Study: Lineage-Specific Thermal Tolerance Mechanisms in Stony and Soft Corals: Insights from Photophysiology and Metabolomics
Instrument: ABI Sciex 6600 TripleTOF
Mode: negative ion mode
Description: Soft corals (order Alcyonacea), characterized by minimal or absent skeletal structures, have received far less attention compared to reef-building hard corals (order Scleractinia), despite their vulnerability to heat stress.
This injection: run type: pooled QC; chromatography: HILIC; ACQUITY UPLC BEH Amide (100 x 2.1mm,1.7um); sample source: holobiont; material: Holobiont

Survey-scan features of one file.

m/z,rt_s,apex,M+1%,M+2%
148.052,124,1.1e6,-,-
123.020,124,1.1e6,-,-
464.315,124,1.0e6,-,-
290.078,124,9.5e5,-,-
334.105,124,9.2e5,-,-
269.212,125,6.6e6,20,26
487.331,125,5.2e6,30,-
358.162,125,4.1e6,-,-
619.373,125,3.9e6,29,-
635.221,125,3.8e6,-,-
214.018,125,3.6e6,-,-
393.192,125,1.7e6,-,-
88.004,125,1.4e6,-,-
781.279,125,1.4e6,-,-
342.167,125,1.4e6,-,-
437.358,125,1.4e6,-,-
373.115,125,1.2e6,-,-
698.521,125,9.7e5,-,-
230.997,125,4.5e6,-,-
491.326,125,3.1e6,-,-
460.320,125,2.9e6,-,-
121.030,125,2.5e6,-,-
102.010,125,2.0e6,-,-
421.273,125,1.9e6,-,-
162.056,125,1.5e6,-,-
498.198,125,1.3e6,-,-
180.067,125,1.3e6,-,-
110.940,125,1.3e6,-,-
1072.565,125,1.2e6,-,-
179.046,125,8.9e5,-,-
211.098,125,8.9e5,-,-
956.546,125,7.6e5,-,-
518.370,126,9.4e6,29,-
103.015,126,6.0e6,-,-
248.582,126,3.6e6,-,-
432.109,126,2.1e6,-,-
492.310,126,2.0e6,-,-
157.087,126,1.5e6,-,-
214.989,126,1.0e6,-,-
244.029,126,8.9e5,-,-
568.281,126,8.7e5,-,-
277.218,126,8.6e5,-,-
348.084,126,8.3e5,-,-
233.013,127,4.3e6,-,-
241.072,127,2.5e6,-,-
485.178,127,1.4e6,-,-
243.992,127,1.2e6,-,-
160.033,127,1.0e6,-,-
170.011,127,8.3e5,-,-
129.019,127,6.1e6,-,-
246.016,127,4.9e6,-,-
127.051,127,3.1e6,-,-
341.030,127,2.4e6,-,-
151.051,127,2.3e6,-,-
136.943,127,2.0e6,-,-
168.014,127,1.7e6,-,-
275.006,127,1.6e6,-,-
129.970,127,9.3e5,-,-
886.619,127,8.2e5,-,-
247.073,127,7.5e5,-,-
276.205,127,7.2e5,-,-
245.042,128,3.6e6,-,-
154.015,128,2.9e6,-,-
183.042,128,2.5e6,-,-
247.008,128,2.2e6,-,-
363.180,128,1.8e6,-,-
165.056,128,1.6e6,-,-
153.031,128,1.5e6,-,-
523.256,128,1.3e6,-,-
147.031,128,1.0e6,-,-
349.053,128,1.0e6,-,-
206.024,128,9.3e5,-,-
126.031,128,8.3e5,-,-
405.040,129,6.9e6,20,-
308.037,129,2.6e6,-,-
541.387,129,2.0e6,51,-
188.047,129,1.3e6,-,-
167.071,129,1.3e6,-,-
112.004,129,1.2e6,-,-
202.036,129,9.7e5,-,-
80.002,129,9.6e5,-,-
439.078,129,7.9e5,-,-
196.061,129,3.6e6,-,-
491.179,129,1.5e6,-,-
377.120,129,1.3e6,-,-
243.197,129,1.1e6,-,-
1017.526,129,8.9e5,-,-
525.271,129,7.6e5,-,-
178.062,130,4.1e6,-,-
188.399,130,2.3e6,-,-
280.083,130,2.3e6,-,-
263.023,130,1.3e6,-,-
417.152,130,8.1e5,-,-
167.046,130,5.9e5,-,-
117.021,131,3.3e6,-,-
694.530,131,2.3e6,45,-
120.020,131,1.8e6,-,-
86.025,131,1.5e6,-,-
367.127,131,1.1e6,-,-
262.084,131,6.7e5,-,-
542.200,131,6.7e5,-,-
997.557,131,3.7e6,68,31
814.606,131,2.6e6,53,-
114.020,131,1.7e6,-,-
796.595,131,1.3e6,-,-
501.347,131,9.9e5,-,-
400.102,132,1.6e6,-,-
513.355,132,1.5e6,-,-
294.120,132,1.3e6,-,-
103.030,132,1.1e6,-,-
256.237,132,7.7e5,-,-
133.016,132,6.2e5,-,-
408.040,133,8.6e6,25,-
653.504,133,4.4e6,50,-
969.525,133,1.4e6,-,-
399.105,133,1.4e6,-,-
491.223,133,1.3e6,-,-
172.007,133,1.3e6,-,-
359.100,133,1.2e6,-,-
86.001,133,8.8e5,-,-
328.152,133,8.7e5,-,-
822.622,133,7.6e5,-,-
669.413,133,6.3e5,-,-
487.331,133,9.6e6,29,-
1069.557,133,9.6e6,69,29
460.320,133,5.1e6,24,-
205.062,133,4.1e6,-,-
666.499,133,3.0e6,-,-
342.034,133,2.8e6,-,-
260.024,133,1.3e6,-,-
320.053,133,1.2e6,-,-
208.048,133,1.0e6,-,-
94.005,133,9.7e5,-,-
281.249,133,9.1e5,-,-
499.340,133,9.0e5,-,-
355.191,133,7.9e5,-,-
133.004,133,7.8e5,-,-
154.051,133,6.5e5,-,-
309.135,134,6.3e6,20,-
279.066,134,3.8e6,-,-
159.103,134,3.7e6,-,-
94.030,134,1.1e6,-,-
254.055,134,1.0e6,-,-
418.021,134,9.7e5,-,-
121.052,134,8.7e5,-,-
509.289,134,7.4e5,-,-
146.000,134,6.7e5,-,-
214.072,135,5.4e6,-,-
164.002,135,2.9e6,-,-
857.605,135,1.2e6,-,-
669.445,135,9.8e5,-,-
178.051,135,8.0e5,-,-
304.812,135,7.8e5,-,-
132.082,135,9.0e6,10,-
203.083,135,2.0e6,-,-
227.997,135,1.8e6,-,-
96.046,135,1.1e6,-,-
159.043,135,8.9e5,-,-
813.305,135,8.4e5,-,-
195.067,135,6.0e5,-,-
176.072,136,4.1e6,-,-
331.115,136,3.0e6,-,-
240.019,136,1.8e6,-,-
842.595,136,1.2e6,-,-
315.063,136,8.6e5,-,-
379.082,136,8.4e5,-,-
93.046,136,7.2e5,-,-
190.018,137,5.3e6,-,-
118.041,137,2.2e6,-,-
798.610,137,1.5e6,43,-
242.176,137,1.5e6,-,-
142.051,137,1.2e6,-,-
253.093,137,1.2e6,-,-
184.106,137,1.2e6,-,-
224.093,137,1.1e6,-,-
537.489,137,1.1e6,-,-
103.018,137,6.8e5,-,-
181.062,137,6.3e5,-,-
79.030,137,1.1e7,-,-
116.025,137,8.9e6,-,-
82.030,137,4.1e6,-,-
165.092,137,2.4e6,-,-
104.025,137,1.4e6,-,-
523.474,137,1.2e6,-,-
222.041,137,1.2e6,-,-
128.035,137,1.0e6,-,-
471.921,137,7.0e5,-,-
127.974,137,6.2e5,-,-
330.083,138,5.1e6,15,-
224.068,138,3.7e6,-,-
312.073,138,3.6e6,-,-
936.576,138,2.8e6,57,-
862.539,138,2.4e6,-,-
919.561,138,1.6e6,-,-
117.046,138,1.1e6,-,-
240.052,138,1.0e6,-,-
225.077,138,8.8e5,-,-
380.110,139,4.6e6,-,-
527.371,139,2.2e6,-,-
268.083,139,2.1e6,-,-
1043.541,139,1.2e6,72,-
628.288,139,1.1e6,-,-
183.103,139,1.0e7,-,-
930.610,139,5.3e6,66,-
913.594,139,4.1e6,52,-
353.233,139,3.4e6,25,-
856.569,139,2.6e6,-,-
155.083,139,1.1e6,-,-
555.228,139,1.1e6,-,-
344.146,139,9.7e5,-,-
497.326,139,8.7e5,-,-
170.011,139,7.8e5,-,-
348.084,139,7.5e5,-,-
307.192,139,6.2e5,-,-
508.413,140,1.8e6,-,-
74.025,140,1.2e6,-,-
1017.524,140,9.6e5,-,-
121.041,140,8.1e5,-,-
119.062,140,7.0e5,-,-
710.524,141,6.7e6,45,-
257.114,141,2.8e6,-,-
406.126,141,1.0e6,-,-
784.515,141,9.3e5,-,-
238.073,141,8.9e5,-,-
144.020,141,6.4e5,-,-
284.125,141,5.1e6,13,-
821.619,141,3.4e6,44,-
709.518,141,2.3e6,-,-
174.044,141,1.5e6,-,-
144.057,141,1.4e6,-,-
898.627,141,1.2e6,61,-
525.193,141,1.0e6,-,-
936.630,141,9.6e5,-,-
868.646,141,9.0e5,-,-
674.478,141,8.4e5,-,-
462.336,141,7.3e5,-,-
266.151,141,7.3e5,-,-
239.140,141,6.8e5,-,-
173.047,141,6.7e5,-,-
146.000,141,6.3e5,-,-
106.041,142,9.7e6,-,-
494.397,142,5.1e6,38,-
794.608,142,4.7e6,54,-
735.534,142,4.1e6,-,-
857.602,142,3.9e6,-,-
303.233,142,2.8e6,-,-
669.499,142,2.6e6,-,-
157.052,142,2.3e6,-,-
830.583,142,2.3e6,45,46
467.386,142,2.2e6,-,-
115.051,142,2.2e6,-,-
376.035,142,2.1e6,-,-
856.600,142,1.6e6,-,-
864.621,142,1.3e6,-,-
94.960,142,1.3e6,-,-
86.733,142,9.8e5,-,-
152.047,142,8.9e5,-,-
156.031,142,8.4e5,-,-
494.362,142,7.7e5,-,-
179.071,142,6.3e5,-,-
510.173,143,1.2e7,25,-
766.576,143,1.1e7,49,14
823.597,143,7.5e6,58,24
736.536,143,6.2e6,46,-
997.557,143,4.4e6,-,-
852.615,143,3.0e6,-,-
778.576,143,3.0e6,-,-
779.582,143,2.9e6,-,-
109.041,143,2.4e6,-,-
169.098,143,2.1e6,-,-
255.088,143,1.9e6,-,-
748.529,143,1.9e6,-,-
764.561,143,1.8e6,74,-
835.600,143,1.6e6,70,-
270.110,143,1.4e6,-,-
243.099,143,1.2e6,-,-
880.620,143,1.1e6,-,-
721.518,143,9.1e5,-,-
695.441,143,8.8e5,-,-
793.591,143,8.7e5,-,-
83.395,143,7.5e5,-,-
80.002,143,7.1e5,-,-
72.009,143,6.8e5,-,-
556.215,143,8.0e6,24,-
809.583,143,7.7e6,56,15
682.493,143,3.6e6,-,-
722.519,143,1.8e6,-,-
669.445,143,1.6e6,-,-
499.339,143,1.5e6,-,-
708.508,143,1.4e6,-,-
234.041,143,1.3e6,-,-
707.503,143,1.1e6,-,-
173.036,143,1.1e6,-,-
866.632,143,1.1e6,-,-
829.572,143,9.8e5,-,-
173.058,143,7.3e5,-,-
549.229,143,6.7e5,-,-
623.330,144,1.3e7,36,-
842.596,144,6.7e6,32,27
142.087,144,4.1e6,-,-
105.046,144,3.8e6,-,-
579.306,144,2.2e6,-,-
541.266,144,2.0e6,-,-
798.591,144,1.8e6,-,-
861.584,144,1.4e6,-,-
659.307,144,1.1e6,-,-
98.036,144,8.8e5,-,-
183.068,144,8.3e5,-,-
164.047,144,6.9e5,-,-
160.052,144,6.8e5,-,-
784.574,145,8.4e6,51,21
739.515,145,3.9e6,61,-
478.365,145,3.8e6,-,-
524.189,145,3.6e6,-,-
126.905,145,2.2e6,-,-
327.233,145,1.4e6,-,-
451.355,145,1.3e6,-,-
887.622,145,1.2e6,-,-
156.057,145,1.2e6,-,-
145.016,145,1.2e6,-,-
96.057,145,1.1e6,-,-
834.565,145,1.1e6,-,-
437.339,145,1.0e6,-,-
139.051,145,9.4e5,-,-
531.183,145,7.8e5,-,-
129.970,145,7.8e5,-,-
693.426,145,7.8e5,-,-
868.605,145,7.4e5,-,-
439.354,145,8.0e6,29,-
249.077,145,2.2e6,-,-
969.523,145,1.8e6,-,-
738.543,145,1.3e6,-,-
266.067,145,1.2e6,-,-
620.231,145,9.2e5,-,-
159.068,145,8.0e5,-,-
902.612,145,7.6e5,-,-
555.240,145,7.2e5,-,-
808.587,146,2.5e6,-,-
497.168,146,2.5e6,-,-
124.004,146,2.1e6,-,-
780.523,146,1.4e6,-,-
787.514,146,9.9e5,-,-
656.232,146,8.6e5,-,-
125.036,146,8.6e5,-,-
667.410,147,8.8e6,40,11
87.020,147,5.8e6,-,-
432.171,147,4.0e6,21,-
764.524,147,2.4e6,52,-
92.034,147,1.2e6,-,-
221.057,147,1.1e6,-,-
388.162,147,7.5e5,-,-
688.257,147,7.4e5,-,-
174.020,147,6.9e5,-,-
241.072,147,5.3e6,23,-
463.283,147,2.0e6,-,-
481.293,147,1.2e6,-,-
238.012,147,1.1e6,-,-
88.015,147,8.8e5,-,-
274.093,147,7.9e5,-,-
225.037,147,6.8e5,-,-
231.088,147,6.6e5,-,-
93.009,148,1.1e7,-,-
82.041,148,4.9e6,-,-
308.089,148,3.8e6,-,-
113.036,148,2.2e6,-,-
237.089,148,9.9e5,-,-
153.031,148,8.8e5,-,-
715.309,148,6.0e5,-,-
87.009,149,1.2e7,-,-
141.017,149,4.3e6,-,-
796.587,149,2.8e6,50,-
491.223,149,2.6e6,25,-
172.958,149,1.1e6,-,-
378.095,149,6.6e5,-,-
438.334,149,9.9e6,25,-
411.323,149,7.1e6,-,-
489.347,149,5.7e6,-,-
766.539,149,4.5e6,49,-
462.335,149,4.3e6,-,-
870.624,149,3.7e6,60,-
853.609,149,2.3e6,-,-
309.110,149,9.4e5,-,-
695.044,149,8.7e5,-,-
289.181,149,7.2e5,-,-
527.254,150,5.9e6,-,-
360.040,150,3.9e6,-,-
856.605,150,1.4e6,-,-
310.116,150,1.0e6,-,-
696.043,150,7.7e5,-,-
117.029,150,6.8e5,-,-
195.067,150,6.5e5,-,-
407.107,150,6.4e5,-,-
255.233,150,4.3e6,19,-
280.058,150,3.2e6,-,-
250.095,150,1.7e6,-,-
559.474,150,1.5e6,-,-
234.065,150,1.5e6,-,-
542.200,150,1.4e6,-,-
796.513,150,1.4e6,-,-
639.379,150,9.7e5,-,-
